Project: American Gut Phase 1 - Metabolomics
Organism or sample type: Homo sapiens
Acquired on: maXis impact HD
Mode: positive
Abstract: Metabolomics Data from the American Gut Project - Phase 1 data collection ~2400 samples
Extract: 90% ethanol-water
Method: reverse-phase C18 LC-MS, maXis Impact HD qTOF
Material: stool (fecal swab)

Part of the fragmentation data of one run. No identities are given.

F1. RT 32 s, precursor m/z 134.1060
#m/z  rel_int
134.1061  80
132.0985  38
88.1036  45
87.0998  999
86.0962  206

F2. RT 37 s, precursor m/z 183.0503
#m/z  rel_int
183.0518  999
177.9799  83
167.0412  203
166.0485  277
165.0725  118
165.0528  138
164.0766  57
160.0515  80
159.9687  317
155.0566  130
148.0467  65
141.9573  150
136.0754  73
130.0364  63
126.0307  113
113.9632  93
97.9672  205
91.0562  58

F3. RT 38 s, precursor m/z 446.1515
#m/z  rel_int
384.9922  86
366.0854  124
364.9778  97
316.0445  84
311.0485  95
276.1009  73
270.1416  89
250.0994  92
249.0955  86
239.0158  76
234.0660  76
217.0338  81
215.1375  81
173.0927  73
157.0955  84
153.0408  208
152.0570  999
132.9557  95

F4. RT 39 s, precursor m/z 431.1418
#m/z  rel_int
376.9897  82
291.0513  87
269.1121  89
263.0765  78
252.0851  98
228.0819  67
204.0941  72
201.1358  82
174.0812  76
173.0893  109
173.0602  78
171.9933  70
165.0695  87
138.0474  230
137.0451  999
136.0618  106
119.0363  93
105.0643  85

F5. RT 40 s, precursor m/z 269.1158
#m/z  rel_int
269.1165  220
223.1216  100
216.9873  120
209.0962  61
188.1187  72
182.9705  59
182.0820  229
165.0501  61
164.0702  63
153.0591  180
153.0369  104
152.0559  999
149.0710  63
137.0726  72
137.0434  81
136.0738  76
99.0926  76
99.0397  68

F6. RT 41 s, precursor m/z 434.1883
#m/z  rel_int
434.1877  999
432.1972  107
432.1123  72
416.1717  66
415.1585  79
373.1647  64
346.1570  60
316.0355  67
307.1487  59
213.0969  60
207.1033  86
207.0860  86
182.9383  66
177.1063  57
176.0613  57
169.0946  116
133.0099  78
127.0899  72

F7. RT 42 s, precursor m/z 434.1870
#m/z  rel_int
434.1883  999
416.1846  88
375.1695  75
366.1697  104
354.1351  77
350.1591  110
343.0961  73
324.1641  73
323.1581  90
286.1607  73
277.1016  75
218.0568  86
217.0795  165
210.0531  84
201.0715  141
196.0238  106
170.1016  99
130.1439  95

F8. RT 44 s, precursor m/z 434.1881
#m/z  rel_int
434.1893  999
323.1576  49
289.1770  50
286.1249  52
280.1048  47
261.0327  47
255.0444  55
242.0968  49
219.0951  47
218.0985  57
217.1125  53
206.0153  52
201.0688  98
169.0975  152
166.0858  63
127.0853  56
112.1069  49
86.0952  55

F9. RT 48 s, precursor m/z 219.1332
#m/z  rel_int
219.1371  999
217.1514  359
201.1255  344
180.0324  75
173.1287  555
172.1506  139
170.0591  91
159.9091  85
155.1196  87
148.0614  78
146.0626  75
135.0459  85
134.0777  94
133.1016  85
132.1004  404
128.1052  124
120.0781  78
86.0958  184

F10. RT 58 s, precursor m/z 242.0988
#m/z  rel_int
242.0970  999
233.0108  77
223.0666  74
223.0425  64
219.0293  100
217.0559  74
212.9096  64
206.0373  59
197.1323  64
195.1352  61
181.0633  113
161.0909  74
152.0714  64
151.1247  61
151.0054  77
137.0690  61
108.0418  67
86.0972  72

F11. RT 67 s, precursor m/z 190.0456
#m/z  rel_int
172.1323  56
172.1068  49
171.1188  49
167.9720  35
149.9705  66
146.0594  116
144.1174  101
143.1158  811
140.0872  68
139.9978  43
135.9622  54
132.1007  999
131.9617  45
87.1071  103
86.0959  566

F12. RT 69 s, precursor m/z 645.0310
#m/z  rel_int
637.0932  849
545.8561  474
543.1983  649
533.0593  449
503.0531  425
498.2018  425
440.8836  599
424.1337  500
413.0590  624
411.9808  574
337.0096  425
334.0529  999
332.1124  449
327.9953  974
318.1172  799
274.1052  549
243.0659  500
186.9586  799

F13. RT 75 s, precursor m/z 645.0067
#m/z  rel_int
610.4406  999
540.5296  749
495.9152  545
491.4646  659
470.4665  500
455.9669  500
453.1176  500
433.9950  840
429.0664  477
391.7534  568
330.9729  545
304.0966  522
302.1395  454
299.0330  500
272.0708  568
255.1321  477
232.9748  613
211.0147  636

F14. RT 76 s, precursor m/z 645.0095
#m/z  rel_int
642.1760  696
584.0206  757
581.1411  757
577.8957  726
568.0347  787
566.6689  999
563.5628  908
551.4545  878
505.6533  726
487.5371  757
482.3485  696
428.1259  938
394.9807  726
355.2059  726
328.2301  726
250.0782  817
213.0596  726
122.0583  696

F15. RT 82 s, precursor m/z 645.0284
#m/z  rel_int
600.0344  422
585.2011  711
571.1296  672
553.0559  461
550.5128  480
529.0268  826
527.8925  500
523.0002  384
491.9855  461
435.0764  500
427.1120  422
418.0463  999
376.9472  576
347.9722  557
305.1136  480
257.1170  403
213.0138  500
189.0612  576

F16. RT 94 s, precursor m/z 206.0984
#m/z  rel_int
189.0793  89
188.0697  999
184.1752  42
183.9737  62
182.9798  71
178.9733  73
171.0492  75
170.0637  44
159.0910  129
155.0584  47
146.0619  272
144.0826  190
120.0853  53
118.0656  95
113.9618  40
96.0827  51
84.9597  135

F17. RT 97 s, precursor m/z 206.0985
#m/z  rel_int
190.0759  25
189.0709  112
188.0704  999
184.9514  34
170.0594  189
159.0878  143
147.0620  52
146.0596  506
144.0797  209
143.1429  26
143.0738  64
142.0597  30
133.0840  24
132.9994  30
132.0810  36
118.0632  47
115.0557  25
97.9689  27

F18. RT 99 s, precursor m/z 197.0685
#m/z  rel_int
197.0656  999
172.9440  74
170.9400  74
162.0139  92
155.0216  105
153.9480  52
131.0528  99
128.9886  114
124.9533  52
107.0605  77
89.0015  65
81.0325  114

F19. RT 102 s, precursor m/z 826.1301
#m/z  rel_int
668.9459  58
625.0359  61
623.0209  165
622.0306  999
597.9453  61
541.0100  52
540.0225  65
516.5721  52
476.9964  50
387.2417  71
333.9606  50
254.9288  48
206.9746  52
205.0939  136
189.0791  56
188.0688  200
188.0521  104
118.0662  59

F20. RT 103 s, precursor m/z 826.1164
#m/z  rel_int
718.6445  45
684.9910  62
669.9327  55
623.0428  55
622.0270  999
621.8395  55
539.9908  47
477.9891  73
432.0899  47
290.9286  50
264.9221  52
230.9655  43
206.1014  192
205.0951  470
189.0731  90
188.0699  160
157.0728  47
117.0679  52

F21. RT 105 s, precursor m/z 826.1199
#m/z  rel_int
625.0211  42
622.0270  999
621.9705  73
621.8660  43
580.3915  43
558.0187  103
540.0063  105
477.9876  42
414.9622  41
385.0270  42
373.9595  37
364.8867  41
354.9424  38
311.0652  57
206.1046  45
205.0978  220
188.0705  205
146.0588  73

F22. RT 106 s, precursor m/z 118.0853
#m/z  rel_int
118.0857  999
115.0543  55

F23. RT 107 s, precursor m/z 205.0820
#m/z  rel_int
189.0734  101
188.0697  999
170.0610  27
160.0747  25
159.0913  49
147.0638  38
146.0596  361
144.0785  101
143.0730  31
132.0779  23
130.0639  28
118.0632  96

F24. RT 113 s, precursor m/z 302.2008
#m/z  rel_int
293.1694  214
256.1233  227
244.1618  195
219.0688  292
213.1562  597
208.1035  201
202.0871  234
189.1179  298
189.0131  240
187.1044  389
185.1591  357
162.0516  208
159.1111  720
142.1211  195
141.1009  195
130.0516  292
102.0910  999
86.0938  792

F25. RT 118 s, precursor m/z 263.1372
#m/z  rel_int
263.1358  363
261.1302  999
171.1136  22
86.0955  122

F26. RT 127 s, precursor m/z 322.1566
#m/z  rel_int
322.1556  335
306.1430  55
304.1406  141
303.1399  999
280.1663  72
279.1598  42
275.8408  48
272.0804  59
246.1398  45
245.1394  53
239.0033  45
198.0967  45
164.0716  83
137.0934  43
136.0738  65
112.0833  42
93.0027  58
84.0822  45

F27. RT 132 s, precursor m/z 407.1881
#m/z  rel_int
407.1886  999
390.1535  141
388.0523  84
327.2035  81
304.8005  81
276.0176  79
246.1035  84
234.0282  81
229.1133  136
226.0768  84
219.1191  127
210.0741  79
201.1192  127
191.1254  108
184.1023  88
166.0883  100
147.0691  112
87.0433  84

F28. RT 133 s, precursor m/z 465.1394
#m/z  rel_int
465.1424  999
462.6934  164
462.2213  130
455.6697  111
447.1396  127
419.1310  105
363.1629  105
362.9742  114
352.1312  118
345.1194  102
319.1580  139
302.0813  108
278.0512  102
257.0952  114
211.0703  139
209.0480  139
187.0961  133
120.0821  145

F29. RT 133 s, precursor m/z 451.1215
#m/z  rel_int
451.1252  999
449.1867  66
448.2478  72
338.1381  63
336.1686  82
331.1736  85
304.0922  72
301.1839  74
301.0790  61
277.0952  85
272.8542  70
253.1372  70
235.1082  102
216.0962  72
188.9964  66
187.0745  66
120.0783  87
103.0513  64

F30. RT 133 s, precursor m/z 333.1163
#m/z  rel_int
333.1119  999
331.1176  196
323.1743  97
275.1137  174
252.1091  140
245.0829  114
242.0405  88
236.0961  128
227.1993  151
217.1382  122
189.0875  97
187.0594  91
182.1025  91
159.0867  105
129.1026  117
102.0582  100
86.0930  100
84.0842  100

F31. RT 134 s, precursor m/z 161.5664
#m/z  rel_int
148.0569  837
147.1910  76
145.0161  114
144.0410  67
142.9632  40
139.0511  999
126.0444  542
125.0549  40
117.0405  145
116.9621  59
100.9888  30

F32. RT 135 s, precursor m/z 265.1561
#m/z  rel_int
265.1551  354
234.1071  51
233.0772  41
229.1506  29
223.0560  34
221.0614  36
214.0885  26
187.0532  34
177.0636  42
170.1372  29
157.0418  30
154.0569  31
136.1154  26
129.1040  35
121.0843  202
120.0796  999
118.0863  37
110.0694  34

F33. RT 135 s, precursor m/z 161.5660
#m/z  rel_int
158.0637  75
148.0547  522
145.0173  202
144.9974  81
140.0518  153
139.0518  999
139.0300  66
135.0458  70
128.0486  59
126.0447  517
122.0405  75
117.0358  132
116.9852  79
116.0025  68
104.0328  81
103.0768  114
100.9909  103
84.9576  59

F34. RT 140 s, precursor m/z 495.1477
#m/z  rel_int
495.1480  999
493.2881  30
475.2311  41
431.2036  28
415.1780  27
381.2005  31
375.2038  83
354.0433  25
330.1049  31
314.1669  45
298.1352  29
239.0643  30
214.1166  29
207.9799  25
173.0964  30
142.9367  32
128.0677  31
120.0834  28

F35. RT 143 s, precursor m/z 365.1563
#m/z  rel_int
365.1577  999
363.1626  978
348.1546  21
347.1695  21
305.1604  52
187.1421  35
185.1297  25
148.0581  21
143.0811  22

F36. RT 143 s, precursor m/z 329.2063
#m/z  rel_int
329.2056  30
327.2010  887
283.1761  84
239.1480  85
221.1376  95
178.1158  43
177.1110  392
134.0888  109
133.0849  997
107.0684  27
90.0624  77
89.0589  999
87.0429  20

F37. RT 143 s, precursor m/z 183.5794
#m/z  rel_int
181.0370  68
163.0300  278
161.0652  999
160.0505  31
159.9659  97
152.0557  34
148.0579  84
148.0359  35
145.0165  84
141.9573  44
139.0500  464
129.0838  38
126.0430  151
119.0784  36
113.0357  96
110.0698  36
110.0547  32
100.9877  50

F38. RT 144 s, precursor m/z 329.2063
#m/z  rel_int
329.2063  43
327.2012  930
284.1782  24
283.1744  79
239.1487  74
221.1373  85
195.1221  25
178.1142  50
177.1115  404
134.0887  107
133.0851  999
107.0692  23
90.0626  53
89.0588  814

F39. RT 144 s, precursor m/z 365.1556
#m/z  rel_int
365.1582  202
363.1623  999
305.1566  137

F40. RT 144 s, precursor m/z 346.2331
#m/z  rel_int
344.2291  51
329.2055  46
328.2046  294
327.2007  999
283.1729  41
239.1471  33
221.1385  37
183.0770  27
178.1142  32
177.1119  201
134.0881  48
133.0851  467
90.0621  26
89.0589  441

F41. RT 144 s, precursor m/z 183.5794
#m/z  rel_int
181.0378  88
176.0370  35
174.0718  34
171.0347  44
163.0268  162
162.0703  40
161.0640  999
158.8985  45
157.0280  35
148.0584  128
145.0158  72
141.9590  105
139.0510  268
126.0421  155
122.0401  33
119.0022  36
100.9888  75
96.0470  36

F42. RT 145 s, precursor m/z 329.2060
#m/z  rel_int
329.2082  30
327.2011  989
283.1751  66
239.1473  74
221.1368  59
195.1216  22
185.1646  24
178.1138  58
177.1116  447
151.0955  21
134.0892  116
133.0850  999
131.0701  31
120.0792  35
107.0696  26
90.0619  60
89.0588  934

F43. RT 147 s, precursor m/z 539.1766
#m/z  rel_int
539.1738  999
537.2092  41
536.2440  28
531.6555  30
527.1635  28
523.2512  32
522.1512  28
492.1230  29
437.2347  42
428.7166  28
419.2280  118
283.1136  40
279.1371  32
272.1640  34
240.1124  27
231.1048  35
216.0330  28
146.0207  38

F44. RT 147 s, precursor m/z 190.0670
#m/z  rel_int
190.0663  999
175.0601  68
166.9756  55
161.9923  55
161.0611  237
160.0639  64
157.1035  77
152.0612  93
148.0613  241
146.0621  66
139.1076  84
139.0531  68
125.9609  57
117.0396  73
116.9723  50
113.9597  52

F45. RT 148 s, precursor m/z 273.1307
#m/z  rel_int
273.1286  999
254.0851  48
243.1222  48
230.0585  63
210.0957  111
204.1070  57
199.0947  50
183.0730  48
182.1070  59
180.0760  59
149.1104  61
137.0737  57
107.0474  65
102.0536  50
93.0665  57
91.0509  50
90.0546  73
84.0739  55

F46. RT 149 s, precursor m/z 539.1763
#m/z  rel_int
539.1758  999
537.4050  58
536.1984  69
480.1914  56
466.6707  46
419.2245  197
378.1662  60
377.1451  144
375.1964  50
329.0270  50
288.9847  48
285.1351  48
273.1344  46
239.0886  86
225.1211  47
201.1210  44
136.0777  145
109.0990  55

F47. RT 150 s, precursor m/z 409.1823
#m/z  rel_int
409.1823  999
407.1874  439
391.2059  12
349.2259  14
320.1364  14
319.1404  17
305.1602  12
304.2463  12
295.1299  12
284.1107  13
280.1433  13
275.1029  18
209.0906  14
205.0958  27
151.1440  16
130.0657  13
122.0586  12
86.0958  29

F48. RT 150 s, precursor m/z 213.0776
#m/z  rel_int
213.0759  999
205.0136  129
204.0751  57
200.0031  57
194.0850  53
191.0614  134
168.0799  66
168.0504  85
161.9912  68
161.0438  68
160.0459  105
155.0686  53
149.0220  50
147.0380  226
141.0157  46
138.0386  70
131.0238  64
116.9597  112

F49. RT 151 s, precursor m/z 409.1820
#m/z  rel_int
409.1821  999
407.1877  874
350.1836  19
349.1860  133
321.1163  19
305.1542  18
251.1047  19
207.0563  18

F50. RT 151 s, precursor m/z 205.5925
#m/z  rel_int
195.1066  27
189.0408  177
184.0724  30
183.0768  999
181.0410  68
175.0797  24
174.0786  37
164.0307  47
163.0264  165
162.0641  33
161.0641  788
148.0561  100
145.0173  156
143.0007  29
139.0508  142
135.0474  36
131.8307  27
126.0431  75

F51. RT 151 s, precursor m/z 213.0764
#m/z  rel_int
213.0772  999
208.8981  49
205.0122  115
195.1360  44
191.0673  111
183.0774  70
182.0624  77
182.0091  46
178.9979  74
161.0663  131
160.9885  52
160.0473  95
159.9769  51
152.0567  50
147.0380  163
146.0417  45
138.0302  64
119.0511  44

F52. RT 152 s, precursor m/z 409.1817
#m/z  rel_int
409.1850  180
407.1889  999
350.1876  25
349.1835  106

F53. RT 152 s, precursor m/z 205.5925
#m/z  rel_int
201.0500  48
191.0234  42
190.0485  53
189.0440  162
183.0782  999
181.0349  74
174.0723  79
171.9905  71
164.0087  42
163.0264  518
161.0651  846
161.0098  64
152.0595  67
148.0520  89
145.0175  231
139.0522  248
138.0431  39
126.0382  70

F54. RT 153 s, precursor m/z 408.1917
#m/z  rel_int
408.1923  999
350.1869  97
349.1827  563

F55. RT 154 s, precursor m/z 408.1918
#m/z  rel_int
408.1920  999
350.1852  65
349.1825  454

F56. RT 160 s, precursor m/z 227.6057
#m/z  rel_int
208.0995  68
207.0539  314
206.0930  77
205.0907  999
196.0868  140
191.0408  58
189.0404  178
183.0778  661
181.0909  80
181.0410  84
174.0739  146
163.0251  295
161.0643  402
148.0576  101
146.0186  53
145.0155  229
139.0522  185
86.0953  55

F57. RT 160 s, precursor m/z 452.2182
#m/z  rel_int
452.2183  999
394.2140  102
393.2095  603

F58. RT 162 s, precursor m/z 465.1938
#m/z  rel_int
465.1958  999
463.2408  9
462.2426  13
457.0793  9
434.1530  10
408.1934  25
407.1872  110
383.2201  8
371.2242  13
359.3993  8
349.1823  33
339.2017  16
319.9315  8
279.1416  15
251.0812  8
219.1145  10
136.0711  10
89.0628  8

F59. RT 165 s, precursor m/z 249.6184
#m/z  rel_int
233.0679  336
227.1033  999
218.0952  70
207.0540  485
205.0889  407
196.0856  87
190.0450  57
189.0419  231
183.0785  228
181.0345  85
174.0725  165
163.0288  185
161.0646  403
152.0592  88
148.0570  82
145.0167  92
139.0497  80
89.0574  52

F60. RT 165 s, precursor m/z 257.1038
#m/z  rel_int
257.1033  999
249.0452  135
235.0901  169
228.0856  43
207.0219  54
205.0144  111
204.0693  81
182.0578  236
178.9964  91
177.0008  47
160.9892  71
160.0448  173
159.0502  95
158.9720  60
147.0367  530
146.0431  94
138.0320  126
89.0577  54

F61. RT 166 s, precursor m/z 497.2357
#m/z  rel_int
497.2365  231
495.2411  999
437.2363  60

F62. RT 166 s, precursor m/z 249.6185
#m/z  rel_int
233.0710  400
227.1040  999
227.0773  101
224.9029  63
219.1546  65
207.0525  707
205.0900  505
196.0893  54
189.0448  131
183.0759  378
181.0342  81
175.0542  75
174.0711  195
163.0264  325
161.0655  329
145.0204  106
92.8684  57
89.0572  129

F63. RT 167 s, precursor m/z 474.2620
#m/z  rel_int
474.2619  26
460.2852  145
459.2795  999
415.2519  38
371.2275  29
309.1893  22
265.1640  38
221.1374  72
191.0900  26
177.1113  221
175.0952  50
134.0885  25
133.0851  469
131.0700  42
103.0370  124
89.0587  375
87.0433  46

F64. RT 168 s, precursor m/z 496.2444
#m/z  rel_int
496.2437  999
494.2674  25
439.2340  22
438.2388  86
437.2362  471

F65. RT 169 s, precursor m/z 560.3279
#m/z  rel_int
560.3287  739
545.3048  49
544.3031  256
543.3007  999
393.2105  30
349.1898  24
305.1574  38
287.1518  23
177.1131  60
155.0708  77
133.0851  209
129.0535  23
125.0578  22
111.0434  70
99.0439  31
89.0580  175
87.0436  45
83.0483  22

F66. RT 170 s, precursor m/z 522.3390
#m/z  rel_int
522.3376  43
520.3326  875
505.3109  49
504.3100  237
503.3063  999
459.2801  32
415.2552  22
309.1904  33
271.1306  27
265.1640  44
221.1374  72
177.1113  198
134.0886  26
133.0851  459
89.0588  402
87.0437  33

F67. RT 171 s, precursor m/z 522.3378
#m/z  rel_int
522.3365  53
520.3323  862
505.3110  42
504.3093  224
503.3059  999
459.2786  30
415.2523  25
353.2169  21
309.1898  33
271.1307  55
265.1630  48
221.1376  72
177.1116  223
134.0891  28
133.0851  434
89.0588  382
87.0431  25

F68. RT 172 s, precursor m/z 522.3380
#m/z  rel_int
522.3359  51
520.3326  850
505.3125  46
504.3085  215
503.3061  999
459.2804  34
415.2526  21
309.1893  39
271.1302  37
265.1637  42
221.1372  79
177.1110  216
134.0880  26
133.0851  463
89.0589  420
87.0426  27

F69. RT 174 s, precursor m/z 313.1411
#m/z  rel_int
313.1416  999
311.1820  42
293.0054  34
291.1287  121
277.0946  27
269.1185  97
260.1025  36
251.0793  43
233.0700  82
207.0540  147
204.0863  34
163.0276  69
152.0619  31
145.0150  58
139.0554  26
120.0815  42
120.0631  38
82.9907  29

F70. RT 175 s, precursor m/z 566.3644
#m/z  rel_int
566.3657  54
564.3586  999
549.3375  40
548.3347  154
547.3317  655
309.1908  23
265.1637  28
221.1379  44
177.1115  145
134.0880  24
133.0852  337
89.0589  317
87.0431  23

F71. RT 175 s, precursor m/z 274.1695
#m/z  rel_int
274.1669  39
221.1372  123
178.1160  60
177.1118  329
168.1074  53
156.1024  46
155.1019  99
146.0929  141
142.0920  81
135.0951  42
133.0847  945
124.0797  148
111.0728  75
102.0669  366
90.0629  76
89.0589  999
87.0446  42
80.0530  174

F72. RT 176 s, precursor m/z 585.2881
#m/z  rel_int
585.2896  673
583.2935  999
526.2925  38
525.2873  104
133.0858  30

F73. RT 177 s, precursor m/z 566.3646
#m/z  rel_int
566.3643  53
564.3587  999
549.3380  32
548.3362  152
547.3323  638
503.3059  22
265.1631  26
221.1373  52
177.1113  147
133.0851  357
89.0591  288
87.0436  24

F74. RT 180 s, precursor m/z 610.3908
#m/z  rel_int
610.3902  51
608.3854  999
593.3604  24
592.3630  122
591.3585  426
221.1378  34
177.1118  111
133.0852  258
89.0590  230
87.0433  26
